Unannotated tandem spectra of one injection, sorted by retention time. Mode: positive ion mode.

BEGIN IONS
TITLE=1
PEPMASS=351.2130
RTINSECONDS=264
351.212 999
349.234 121
349.188 108
223.120 85
291.196 83
111.087 72
317.201 70
171.114 58
175.099 58
268.219 57
180.084 55
209.154 52
334.341 50
161.058 49
233.149 49
94.076 48
139.063 48
165.086 48
215.158 46
256.044 45
349.139 45
167.149 42
306.174 42
304.266 40
259.195 38
307.220 34
315.206 32
334.196 27
END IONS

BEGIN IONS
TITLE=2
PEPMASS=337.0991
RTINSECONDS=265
335.185 999
335.222 577
321.190 523
135.123 446
317.262 422
335.256 422
249.143 405
123.049 399
247.130 393
141.093 381
169.092 381
279.094 381
207.138 369
213.126 351
159.113 339
234.198 321
321.244 315
301.219 274
301.173 232
317.205 232
165.085 208
260.163 167
259.205 161
273.214 101
END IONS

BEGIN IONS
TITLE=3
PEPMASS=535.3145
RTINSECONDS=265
533.306 999
133.087 513
177.116 377
518.328 334
309.173 319
249.154 308
516.314 234
109.070 227
317.172 223
247.132 207
419.242 207
264.134 181
170.119 174
183.100 169
402.222 169
163.111 167
533.235 167
395.182 165
249.107 163
333.173 161
335.173 161
416.126 161
267.160 154
346.181 154
503.360 154
530.160 154
89.060 149
331.174 147
END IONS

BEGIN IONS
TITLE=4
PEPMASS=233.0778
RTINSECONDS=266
165.098 999
END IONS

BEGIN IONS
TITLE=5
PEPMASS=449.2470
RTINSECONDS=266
449.247 999
447.244 551
307.171 390
125.095 308
143.102 308
415.261 274
107.094 266
169.122 262
447.204 258
326.230 255
447.300 251
221.137 247
250.122 247
263.081 239
225.135 231
350.235 231
174.150 228
349.263 224
433.256 224
331.151 216
433.210 216
123.120 212
155.118 212
267.135 208
254.191 204
177.132 201
311.275 201
267.188 197
END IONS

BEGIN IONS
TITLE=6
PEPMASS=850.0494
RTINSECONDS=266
808.000 999
850.050 374
675.966 198
207.070 116
808.995 109
305.185 91
313.186 89
409.230 85
237.142 74
233.084 71
435.250 70
511.223 70
392.205 69
227.929 68
575.311 67
358.203 66
207.092 65
323.128 65
289.178 63
431.952 63
471.265 61
290.106 60
323.218 59
809.057 58
809.995 57
848.498 57
493.281 56
847.402 56
END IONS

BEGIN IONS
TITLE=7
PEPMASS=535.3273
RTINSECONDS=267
535.334 999
533.294 460
533.354 455
251.125 205
319.173 196
95.090 172
532.294 168
393.256 149
306.189 146
519.311 146
317.129 140
177.059 135
291.171 131
517.318 131
127.070 127
158.072 127
89.061 122
181.107 120
271.234 117
210.115 114
248.113 114
351.185 114
433.285 114
163.109 112
218.095 112
281.127 111
501.360 111
143.093 109
END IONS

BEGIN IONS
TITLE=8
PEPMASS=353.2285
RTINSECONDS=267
353.227 999
351.197 798
351.225 494
237.165 307
335.220 301
133.100 227
92.054 221
175.108 210
83.042 201
252.129 198
165.079 184
235.134 178
98.067 164
251.058 164
287.241 164
335.175 158
315.168 155
199.140 152
115.040 146
247.029 146
263.229 144
337.197 144
207.138 138
265.073 138
336.250 138
143.110 135
196.151 132
183.094 126
END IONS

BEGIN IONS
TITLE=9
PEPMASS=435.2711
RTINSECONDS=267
433.238 999
303.184 386
260.179 357
229.155 336
433.317 288
217.078 284
416.202 284
213.107 281
181.045 262
177.087 241
183.151 233
195.107 233
299.167 233
93.062 226
433.183 226
256.239 208
226.099 204
309.166 204
175.032 200
285.134 197
171.115 193
211.140 190
345.117 190
205.078 186
250.133 182
251.117 182
293.131 182
255.130 179
END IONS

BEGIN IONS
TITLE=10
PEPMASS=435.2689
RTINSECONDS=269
435.269 999
433.251 526
419.256 261
194.173 158
297.223 150
433.201 143
175.149 140
180.069 140
191.067 130
277.168 118
279.076 118
98.073 116
181.077 115
234.089 113
293.094 113
349.108 110
417.212 108
397.287 106
333.170 103
105.071 96
374.242 94
402.224 94
127.109 91
207.139 89
233.117 89
307.189 89
355.221 88
249.141 81
END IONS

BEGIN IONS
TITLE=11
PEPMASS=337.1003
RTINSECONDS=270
335.219 999
335.181 928
121.103 834
321.203 818
198.991 653
163.056 637
127.113 621
335.248 566
319.227 558
110.072 550
175.114 535
225.111 496
169.116 488
192.110 472
127.071 456
223.140 456
238.146 448
165.106 440
275.216 440
301.212 440
194.096 433
180.972 425
293.168 425
321.084 425
167.068 417
223.093 417
299.162 401
300.193 401
END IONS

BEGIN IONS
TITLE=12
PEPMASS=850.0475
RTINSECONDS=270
807.991 999
850.037 371
809.010 236
675.973 99
105.066 98
219.135 93
543.954 84
225.030 83
163.122 82
191.060 81
184.069 76
197.993 76
161.114 74
203.102 72
265.132 70
523.956 69
133.066 66
234.109 66
238.084 64
170.103 60
216.150 59
243.168 59
535.309 58
675.383 57
207.125 57
237.125 57
251.962 57
359.238 57
END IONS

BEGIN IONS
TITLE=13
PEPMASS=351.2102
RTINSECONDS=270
351.210 999
349.197 400
140.086 299
304.092 277
218.152 257
294.147 234
230.215 225
93.069 221
99.039 221
147.119 211
149.131 211
343.657 199
335.231 195
181.080 189
191.154 189
307.145 189
331.182 179
333.198 176
179.105 172
251.088 169
215.064 163
269.162 163
261.206 160
312.992 160
293.137 156
325.202 156
187.159 153
297.151 150
END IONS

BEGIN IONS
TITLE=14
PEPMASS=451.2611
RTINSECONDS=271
449.241 999
451.261 907
233.111 314
351.202 253
434.247 230
449.188 230
393.221 222
349.233 212
251.126 204
141.131 199
135.086 197
233.066 197
165.084 189
187.046 184
208.114 184
418.251 176
99.039 171
125.056 171
247.000 171
251.155 171
221.166 169
139.106 158
417.282 156
419.274 156
161.054 151
414.235 146
227.135 143
265.153 143
END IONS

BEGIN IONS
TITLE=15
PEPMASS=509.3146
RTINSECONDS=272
509.318 999
291.177 412
507.256 408
225.148 404
97.063 378
291.127 366
281.187 361
489.275 357
383.250 323
251.113 310
507.306 306
459.313 298
506.350 298
349.149 289
491.310 289
233.146 285
325.204 285
435.274 285
189.091 264
99.043 259
261.113 259
332.114 259
307.091 251
475.273 251
159.079 247
379.162 247
167.067 238
313.165 238
END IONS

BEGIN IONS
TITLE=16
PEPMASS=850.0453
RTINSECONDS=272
808.011 999
850.039 393
809.002 149
563.967 114
675.946 109
248.918 105
357.140 95
319.931 89
591.557 83
503.927 80
240.120 78
421.299 78
656.010 78
281.108 77
583.965 75
149.096 72
165.069 72
194.124 71
251.176 71
471.951 71
265.140 70
473.184 70
119.089 69
216.149 69
431.940 69
173.095 67
269.084 67
391.963 67
END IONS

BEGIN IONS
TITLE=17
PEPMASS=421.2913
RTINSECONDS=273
421.292 999
419.275 338
419.238 166
404.291 87
143.112 73
93.068 71
179.117 66
200.141 66
254.050 64
403.280 63
118.084 62
137.089 59
123.083 58
127.115 58
247.057 57
362.240 56
291.199 53
217.095 52
319.228 51
385.250 51
178.095 50
95.085 49
167.106 48
230.148 48
133.087 47
109.063 44
169.053 44
267.122 44
END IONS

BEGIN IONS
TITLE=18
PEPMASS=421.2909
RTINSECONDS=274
421.293 999
419.277 202
403.287 118
217.165 113
266.140 101
211.091 87
125.094 85
419.240 85
385.256 80
354.062 78
183.170 75
339.259 72
325.257 70
387.220 70
291.202 67
402.186 67
403.203 67
242.127 65
199.144 58
212.107 57
167.063 56
215.076 55
364.214 55
212.122 54
419.060 53
339.214 52
121.063 49
225.114 49
END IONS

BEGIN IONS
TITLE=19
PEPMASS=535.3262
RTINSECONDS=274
535.321 999
533.312 676
533.275 330
519.334 149
333.177 124
532.319 117
335.182 112
333.206 92
167.104 90
137.057 85
419.231 85
447.264 84
375.206 79
437.253 79
239.160 78
442.300 78
179.106 77
238.147 77
175.096 76
292.229 76
392.212 76
433.266 76
306.175 75
433.206 75
147.119 74
211.146 74
291.152 74
113.058 73
END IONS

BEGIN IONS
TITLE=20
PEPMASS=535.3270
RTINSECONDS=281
533.306 999
535.329 952
184.074 754
518.325 588
249.145 212
393.220 209
419.237 187
420.248 177
519.328 152
235.150 139
293.176 137
165.087 136
335.191 136
337.142 136
205.121 126
477.282 126
87.097 116
294.170 105
519.287 105
111.079 100
259.201 100
163.141 99
175.114 97
296.190 97
185.135 96
322.183 96
417.232 94
139.009 93
END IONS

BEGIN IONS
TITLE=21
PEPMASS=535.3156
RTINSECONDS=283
535.319 999
533.295 511
419.233 412
420.243 383
195.101 351
184.076 332
361.230 326
518.326 316
435.271 297
291.188 281
477.279 281
165.078 265
518.355 259
222.112 252
497.307 243
108.086 236
227.128 223
251.147 217
295.181 217
361.161 217
167.115 211
211.090 211
533.227 211
228.171 201
201.042 198
81.071 191
132.095 191
177.054 191
END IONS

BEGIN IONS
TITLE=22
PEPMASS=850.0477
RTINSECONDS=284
808.005 999
850.051 313
809.015 216
675.994 123
563.958 78
583.970 71
847.469 66
319.933 62
405.227 58
251.122 51
693.993 49
810.013 48
153.005 47
431.967 46
181.124 45
245.136 45
451.965 45
184.074 44
371.164 44
655.971 44
207.066 44
846.479 44
536.274 42
167.086 42
123.111 40
236.176 40
625.248 40
END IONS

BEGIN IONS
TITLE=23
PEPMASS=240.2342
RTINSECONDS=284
240.233 999
212.010 151
223.146 147
105.035 138
163.084 121
191.038 117
221.147 115
193.111 101
95.086 94
157.012 84
117.084 80
177.003 69
150.999 50
223.203 23
END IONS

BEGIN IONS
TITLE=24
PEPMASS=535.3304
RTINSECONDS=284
535.332 999
184.075 470
518.332 340
533.314 318
533.243 295
519.330 240
516.308 160
165.095 154
459.267 136
164.074 134
283.162 131
191.105 128
143.109 122
391.226 121
227.135 118
515.302 118
95.083 116
377.187 115
127.071 113
164.116 112
243.186 112
165.131 110
355.212 109
470.325 107
296.175 100
294.198 95
383.185 95
461.262 95
END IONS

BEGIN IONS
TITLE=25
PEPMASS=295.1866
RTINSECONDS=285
111.113 999
277.218 507
97.099 503
99.114 484
97.070 417
227.168 417
177.161 378
125.135 334
233.078 330
147.102 322
221.112 319
85.097 315
293.242 315
277.164 268
278.233 268
179.139 256
176.070 252
195.132 252
293.187 252
207.083 244
203.092 224
172.151 220
163.159 216
165.059 208
139.114 205
121.109 201
108.086 197
278.201 197
END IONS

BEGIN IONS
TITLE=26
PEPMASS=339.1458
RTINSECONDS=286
339.150 999
198.991 439
180.986 331
337.099 324
266.096 299
97.099 292
181.085 279
200.959 275
276.199 247
323.241 244
101.011 230
194.112 226
274.186 223
295.149 223
337.218 223
337.157 209
337.184 202
117.007 195
241.184 195
301.210 195
267.138 191
199.986 185
98.996 181
165.055 181
168.087 181
296.134 181
224.139 171
279.091 164
END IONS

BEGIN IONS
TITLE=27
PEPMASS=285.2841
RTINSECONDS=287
285.282 999
240.226 436
241.229 89
266.191 23
183.170 19
END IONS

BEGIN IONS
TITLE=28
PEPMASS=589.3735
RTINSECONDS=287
277.172 999
207.106 590
221.122 519
193.085 505
179.072 410
235.135 219
278.189 217
295.176 182
97.098 178
111.108 163
85.098 158
139.148 130
125.127 127
278.159 119
279.177 110
211.094 108
208.109 103
165.050 102
113.123 94
236.143 93
569.328 90
195.212 87
239.120 84
194.092 81
209.104 78
222.122 77
351.134 71
296.177 64
END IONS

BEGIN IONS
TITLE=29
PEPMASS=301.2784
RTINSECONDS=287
240.220 999
301.281 584
241.229 139
END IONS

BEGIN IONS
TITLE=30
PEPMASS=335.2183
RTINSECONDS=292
333.198 999
171.140 981
209.137 882
317.224 837
105.073 765
176.049 747
81.068 702
137.061 621
193.135 612
167.111 603
303.142 603
274.095 594
109.070 558
333.173 540
151.092 522
190.174 504
220.130 504
205.090 495
125.098 477
155.114 477
229.067 477
111.080 468
273.169 468
288.214 468
99.073 450
253.184 450
315.205 450
85.093 432
END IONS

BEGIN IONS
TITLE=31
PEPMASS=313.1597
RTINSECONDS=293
313.160 999
293.218 204
247.211 187
295.244 140
161.064 135
257.195 135
294.203 134
271.264 129
191.140 125
295.193 124
311.164 124
294.231 120
275.195 119
293.172 117
311.229 115
121.107 114
147.045 114
179.102 114
211.168 104
229.188 95
210.127 92
266.257 90
253.181 89
266.177 87
189.112 82
171.112 79
235.238 77
259.167 74
END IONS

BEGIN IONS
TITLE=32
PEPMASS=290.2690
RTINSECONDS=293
290.272 999
235.208 347
124.084 260
242.245 235
274.135 227
229.092 210
151.042 174
242.223 174
139.107 171
255.211 165
118.091 157
171.115 157
288.233 151
218.185 131
267.165 106
275.210 98
238.752 36
END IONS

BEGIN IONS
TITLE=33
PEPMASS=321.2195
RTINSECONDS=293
171.134 999
319.238 220
111.084 195
155.074 172
171.082 161
175.109 158
144.110 135
149.138 135
145.090 130
165.167 124
319.169 119
303.221 99
303.991 73
END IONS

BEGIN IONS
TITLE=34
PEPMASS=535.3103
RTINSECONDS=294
184.083 999
535.310 904
533.297 575
533.246 491
520.323 448
164.162 436
191.091 432
217.102 400
393.241 369
184.053 345
519.306 341
166.046 337
205.194 317
278.129 305
300.180 297
293.216 290
400.282 290
517.305 281
195.054 274
301.198 274
233.100 270
317.188 266
398.129 266
99.079 262
225.115 262
230.162 262
499.377 258
265.048 254
END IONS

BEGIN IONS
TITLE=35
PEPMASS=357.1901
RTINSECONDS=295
357.185 999
254.244 290
255.243 145
107.088 57
152.110 54
215.111 54
165.086 49
311.706 44
341.230 44
279.199 42
322.236 40
291.204 39
355.165 39
111.074 37
355.236 36
109.097 36
239.164 34
323.201 33
225.128 31
297.186 31
352.168 31
141.090 30
223.082 30
255.209 30
329.157 28
197.037 28
274.072 27
173.135 25
END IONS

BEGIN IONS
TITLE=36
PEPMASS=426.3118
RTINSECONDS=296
171.141 999
409.281 166
426.314 135
172.139 93
407.250 52
407.309 46
189.125 43
163.085 42
411.309 40
END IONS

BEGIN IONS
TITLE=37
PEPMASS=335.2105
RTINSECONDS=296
171.132 999
172.143 434
335.211 427
165.092 198
163.114 193
129.092 184
109.104 179
316.193 176
160.096 172
163.089 160
281.182 160
249.111 153
137.095 150
209.104 143
275.165 136
280.275 129
209.148 126
259.178 126
181.079 124
319.228 124
233.154 119
198.215 117
317.282 117
221.119 114
258.161 114
253.193 112
271.170 112
329.133 112
END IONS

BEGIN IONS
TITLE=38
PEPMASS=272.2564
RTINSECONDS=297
85.058 999
245.153 959
270.188 839
185.022 733
199.144 733
207.205 680
255.189 666
193.151 653
240.194 560
231.087 533
126.118 520
255.159 520
227.125 506
225.137 493
230.079 480
235.091 480
111.111 466
225.191 373
244.162 293
167.096 147
END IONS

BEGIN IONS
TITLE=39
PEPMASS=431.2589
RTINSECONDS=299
431.256 999
189.136 268
411.277 244
246.083 227
262.145 220
245.119 203
305.190 203
151.110 170
167.106 167
186.078 167
295.226 167
257.193 165
183.102 155
175.112 151
205.125 151
319.207 151
415.262 148
143.110 129
233.155 129
309.211 129
187.130 127
414.144 124
289.141 122
359.221 122
169.011 120
408.131 120
429.217 120
175.073 115
END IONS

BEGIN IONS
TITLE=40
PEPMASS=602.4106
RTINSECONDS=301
171.140 999
602.420 537
585.390 118
172.144 75
END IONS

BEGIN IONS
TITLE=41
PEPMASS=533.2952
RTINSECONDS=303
533.303 999
475.291 104
531.319 70
249.148 69
531.275 63
233.083 57
205.083 54
345.199 48
103.055 41
125.091 40
161.106 40
181.155 40
135.079 39
191.146 39
530.361 39
531.357 38
195.102 37
209.086 37
188.144 36
415.272 36
514.256 36
177.080 36
329.120 36
325.156 35
346.200 35
263.137 34
198.139 33
473.273 33
END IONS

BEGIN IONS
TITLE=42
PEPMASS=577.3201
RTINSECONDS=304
577.322 999
575.329 148
525.329 122
251.161 118
167.106 96
337.241 85
497.391 81
311.215 78
267.234 77
215.129 72
203.151 71
441.243 67
248.165 64
244.107 61
261.135 61
575.271 61
133.104 61
437.247 61
217.148 60
123.077 59
201.160 59
418.263 59
236.174 58
337.091 58
123.042 57
149.099 57
231.082 57
497.294 55
END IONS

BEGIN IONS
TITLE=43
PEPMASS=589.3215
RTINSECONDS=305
401.210 999
402.216 999
415.230 882
571.307 833
553.281 811
383.202 784
227.124 708
587.351 677
589.327 623
109.097 574
153.093 538
365.182 529
189.113 506
397.213 502
213.111 457
101.068 439
233.078 435
416.222 435
535.291 430
133.083 385
586.339 381
333.200 376
164.080 363
245.134 363
587.388 363
401.249 336
473.161 331
249.102 314
END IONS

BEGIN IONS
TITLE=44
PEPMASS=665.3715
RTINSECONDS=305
665.371 999
663.395 128
184.072 118
608.394 67
91.053 53
251.123 51
607.357 48
143.112 48
384.222 46
662.427 45
194.100 44
561.297 43
628.351 42
159.119 41
422.257 41
187.104 39
391.213 39
438.230 39
549.389 39
208.105 38
171.135 36
423.230 36
377.206 35
348.184 34
131.071 34
569.397 34
254.174 33
449.305 33
END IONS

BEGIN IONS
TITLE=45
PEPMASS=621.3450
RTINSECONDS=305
621.342 999
619.365 353
267.941 121
437.227 120
563.345 120
539.995 119
413.212 101
247.124 97
245.935 95
287.949 95
305.143 93
393.226 85
248.912 83
317.167 83
563.309 82
395.213 77
105.065 75
506.243 75
172.137 73
322.151 68
618.350 68
186.959 67
232.912 67
242.146 67
289.001 66
311.080 66
333.186 66
143.109 64
END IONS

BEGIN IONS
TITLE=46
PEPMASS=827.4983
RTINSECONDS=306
827.499 999
171.135 38
683.375 37
271.182 32
437.248 31
824.543 29
279.117 28
409.756 27
525.059 26
128.085 26
173.097 26
436.255 26
291.192 25
675.391 25
415.198 24
811.404 24
107.080 24
459.276 23
396.230 23
488.245 23
251.155 22
697.384 22
603.339 22
161.131 22
127.112 21
95.085 21
531.288 21
421.150 20
END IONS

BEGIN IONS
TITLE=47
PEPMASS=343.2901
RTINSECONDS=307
240.233 999
163.072 235
226.211 188
125.092 178
197.059 141
105.037 133
241.235 133
193.093 131
323.234 125
267.189 121
341.256 121
157.101 119
285.182 119
231.213 117
270.240 117
213.164 115
169.077 108
177.106 108
232.072 108
129.094 106
242.941 104
187.146 102
326.257 102
279.158 98
246.184 92
341.233 90
195.095 82
257.151 82
END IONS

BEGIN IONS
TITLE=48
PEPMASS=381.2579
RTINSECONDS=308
381.256 999
175.152 335
274.177 294
261.155 282
365.222 271
173.132 224
361.196 224
176.015 210
205.117 204
97.066 201
319.255 201
213.072 192
135.119 189
207.131 189
181.120 175
361.233 175
171.130 172
223.089 172
159.121 169
229.048 169
301.172 169
127.113 166
243.073 166
109.097 163
249.182 154
254.109 154
289.214 154
199.045 151
END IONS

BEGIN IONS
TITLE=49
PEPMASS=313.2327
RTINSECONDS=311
295.230 999
149.059 975
296.232 586
277.222 330
257.106 320
204.109 199
91.048 194
180.992 190
187.111 165
227.166 155
295.196 153
294.178 140
259.215 138
234.239 135
93.068 133
279.152 133
105.076 130
125.096 128
136.116 125
179.147 125
142.943 123
195.165 123
243.209 121
108.089 118
279.233 118
295.271 113
185.115 111
149.091 106
END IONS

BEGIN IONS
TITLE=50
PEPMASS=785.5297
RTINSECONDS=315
371.326 999
268.261 878
372.325 224
269.265 154
END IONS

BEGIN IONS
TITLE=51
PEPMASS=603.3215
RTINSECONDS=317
225.006 999
273.245 832
463.149 658
125.099 623
143.035 529
239.149 470
145.051 418
585.300 411
601.336 404
601.388 372
97.067 348
283.174 341
423.335 337
295.046 334
415.234 334
424.331 334
206.995 330
397.234 324
229.212 320
587.375 306
195.117 299
227.130 292
325.136 282
338.211 282
328.252 278
357.090 278
83.084 265
313.049 258
END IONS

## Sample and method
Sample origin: Homo sapiens
Instrument: maXis
Preparation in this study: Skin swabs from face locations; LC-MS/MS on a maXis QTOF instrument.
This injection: material: facial skin swab; treatment: Colgate facial cleanser; time: day 1, 0 hours after first use
Dataset: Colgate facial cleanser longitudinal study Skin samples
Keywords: Facial cleanser, skin, temporal
